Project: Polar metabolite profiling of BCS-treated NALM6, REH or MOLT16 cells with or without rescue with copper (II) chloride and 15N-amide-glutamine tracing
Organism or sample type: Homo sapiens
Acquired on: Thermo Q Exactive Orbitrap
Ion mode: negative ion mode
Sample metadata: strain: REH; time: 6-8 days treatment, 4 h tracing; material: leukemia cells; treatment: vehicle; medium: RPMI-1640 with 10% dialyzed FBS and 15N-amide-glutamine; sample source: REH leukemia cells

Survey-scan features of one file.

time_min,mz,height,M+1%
6.60,306.986,8.5e7,13
6.60,396.961,6.7e7,-
6.60,276.988,5.7e6,10
6.60,394.939,4.5e6,-
6.60,391.035,3.4e6,-
6.60,586.993,3.3e6,-
6.63,350.976,1.1e7,14
6.63,169.993,9.9e6,-
6.63,233.031,3.5e6,-
6.68,276.988,4.4e6,-
6.68,143.000,2.8e6,-
6.70,362.994,1.4e7,-
6.70,191.021,6.1e6,-
6.70,233.031,3.4e6,-
6.77,306.986,5.4e7,13
6.77,138.988,1.5e7,-
6.77,394.955,8.2e6,-
6.77,276.988,4.5e6,-
6.77,394.945,2.9e6,-
6.77,89.025,2.9e6,-
6.92,306.986,3.5e7,13
6.92,129.021,5.1e6,-
6.92,276.988,3.2e6,-
6.92,245.016,2.8e6,7
6.95,758.966,6.0e6,38
7.07,275.014,2.6e7,12
7.07,362.994,2.5e7,15
7.07,245.016,3.2e6,-
7.20,173.010,1.2e7,7
7.25,75.009,7.1e6,-
7.30,364.992,4.7e7,15
7.30,114.058,3.3e6,5
7.37,391.034,1.8e7,13
7.37,274.001,4.7e6,12
7.37,390.038,4.7e6,-
7.39,101.025,3.6e6,-
7.42,191.021,2.5e7,7
7.42,129.021,1.4e7,6
7.42,115.005,1.1e7,4
7.42,383.048,4.8e6,13
7.52,105.021,7.9e6,3
7.54,391.034,9.7e6,13
7.57,261.062,1.5e7,11
7.57,153.998,1.1e7,6
7.57,171.031,4.3e6,8
7.57,364.991,4.1e6,14
7.64,219.033,1.8e7,7
7.64,218.036,4.4e6,-
7.67,305.033,8.4e6,11
7.69,394.966,8.2e7,17
7.69,257.982,2.3e7,15
7.69,306.986,1.2e7,13
7.72,130.016,9.3e6,4
7.72,94.981,4.1e6,-
7.72,147.032,3.0e6,6
7.87,394.965,1.1e8,17
7.87,306.986,1.7e7,12
7.87,257.982,1.5e7,14
7.87,153.998,1.5e7,6
7.87,305.033,6.4e6,10
7.87,391.034,5.3e6,13
7.89,105.021,9.4e6,-
7.92,394.966,1.1e8,17
7.92,257.982,2.4e7,12
7.92,306.986,1.8e7,12
7.92,790.939,5.0e6,-
7.92,138.988,3.1e6,-
8.01,394.966,1.1e8,17
8.01,257.982,2.1e7,14
8.01,306.986,1.3e7,13
8.01,261.062,5.6e6,-
8.01,130.016,2.8e7,5
8.01,191.021,2.8e7,7
8.01,190.037,2.5e7,7
8.01,129.021,1.5e7,-
8.01,363.039,1.1e7,13
8.01,94.981,9.0e6,-
8.01,103.004,8.7e6,-
8.01,88.004,8.3e6,3
8.01,105.021,6.6e6,3
8.01,147.032,6.1e6,4
8.01,133.016,4.4e6,-
8.01,135.032,3.9e6,-
8.01,277.038,3.9e6,10
8.01,173.010,3.7e6,7
8.01,381.049,3.6e6,-
8.01,206.032,3.4e6,8
8.06,257.982,9.7e6,14
8.06,306.986,5.7e6,13
8.06,307.048,4.4e6,9
8.06,365.993,3.3e6,12
8.08,335.044,4.1e7,12
8.08,334.048,9.8e6,-
8.16,394.965,1.4e8,16
8.16,257.982,1.1e8,13
8.16,138.988,1.9e7,-
8.16,152.990,1.7e7,-
8.16,350.976,1.5e7,15
8.16,103.004,1.4e7,-
8.16,169.993,1.3e7,-
8.16,306.986,1.3e7,-
8.16,229.987,1.1e7,12
8.16,110.993,3.1e6,-
8.16,122.993,2.9e6,-
8.19,153.998,1.1e7,-
8.21,163.026,2.5e8,6
8.21,191.021,1.4e7,-
8.21,327.058,1.1e7,-
8.21,129.021,8.4e6,4
8.21,133.016,6.3e6,-
8.21,147.031,4.1e6,-
8.21,173.010,3.9e6,7
8.21,136.035,3.3e6,-
8.21,355.053,2.9e6,-
8.24,165.042,4.7e7,-
8.26,335.043,7.0e7,12
8.26,307.049,5.6e7,10
8.26,279.053,3.2e7,8
8.26,334.047,1.8e7,-
8.26,306.053,1.4e7,-
8.26,337.059,1.4e7,12
8.26,309.064,1.1e7,7
8.26,278.057,7.8e6,-
8.26,365.993,6.5e6,14
8.26,336.063,3.5e6,-
8.26,263.059,3.0e6,8
8.36,135.032,2.5e8,5
8.36,163.026,1.5e8,-
8.36,307.048,5.8e7,10
8.36,279.053,5.7e7,10
8.36,394.965,4.5e7,14
8.36,335.043,3.7e7,10
8.36,306.052,1.5e7,-
8.36,278.057,1.4e7,-
8.36,309.064,1.3e7,-
8.36,334.047,8.8e6,-
8.36,337.059,8.3e6,-
8.36,327.058,3.6e6,11
8.36,320.998,3.4e6,-
8.38,197.988,2.2e7,8
8.38,173.010,3.2e6,-
8.41,309.047,9.7e6,10
8.41,281.052,4.2e6,-
8.41,257.982,4.1e6,-
8.41,96.970,2.9e6,-
8.48,291.036,2.0e7,13
8.48,307.048,1.8e7,9
8.48,129.021,1.2e7,4
8.48,279.053,1.2e7,-
8.48,190.037,8.4e6,6
8.48,87.009,7.4e6,-
8.48,289.038,7.2e6,9
8.48,317.033,4.4e6,9
8.48,147.031,3.7e6,-
8.48,144.008,2.8e6,-
8.56,291.036,6.2e7,12
8.56,337.042,2.6e7,12
8.56,309.047,9.0e6,-
8.61,394.966,4.3e7,17
8.61,197.988,1.3e7,8
8.61,153.998,6.6e6,5
8.61,182.011,3.2e6,-
8.63,145.016,1.7e9,6
8.63,115.005,4.3e7,4
8.63,129.021,3.2e7,-
8.63,291.036,3.0e7,-
8.63,335.043,2.4e7,-
8.63,391.033,2.3e7,11
8.63,363.038,2.1e7,12
8.63,87.009,1.0e7,-
8.63,345.028,9.2e6,11
8.63,390.037,6.4e6,-
8.63,190.037,6.2e6,5
8.63,362.042,5.8e6,-
8.63,334.047,5.4e6,-
8.63,306.986,4.9e6,12
8.63,143.000,4.6e6,-
8.63,383.047,4.6e6,15
8.63,226.997,3.7e6,-
8.63,161.010,3.2e6,-
8.63,94.981,2.8e6,-
8.63,365.054,2.8e6,14
8.63,379.033,2.8e6,11
8.73,147.020,2.8e6,-
8.75,135.032,1.4e7,-
8.75,291.036,4.8e6,-
8.80,394.965,3.0e8,16
8.80,257.982,1.0e8,13
8.80,306.986,4.7e7,11
8.80,229.987,7.2e6,-
8.80,276.988,3.2e6,-
8.80,364.991,2.8e6,-
8.83,87.009,5.3e6,-
8.83,311.063,4.0e6,-
8.85,318.097,3.1e6,10
8.87,257.982,1.9e7,14
8.87,394.966,1.9e8,16
8.87,165.042,1.7e8,5
8.87,339.075,7.8e7,12
8.87,306.986,2.7e7,12
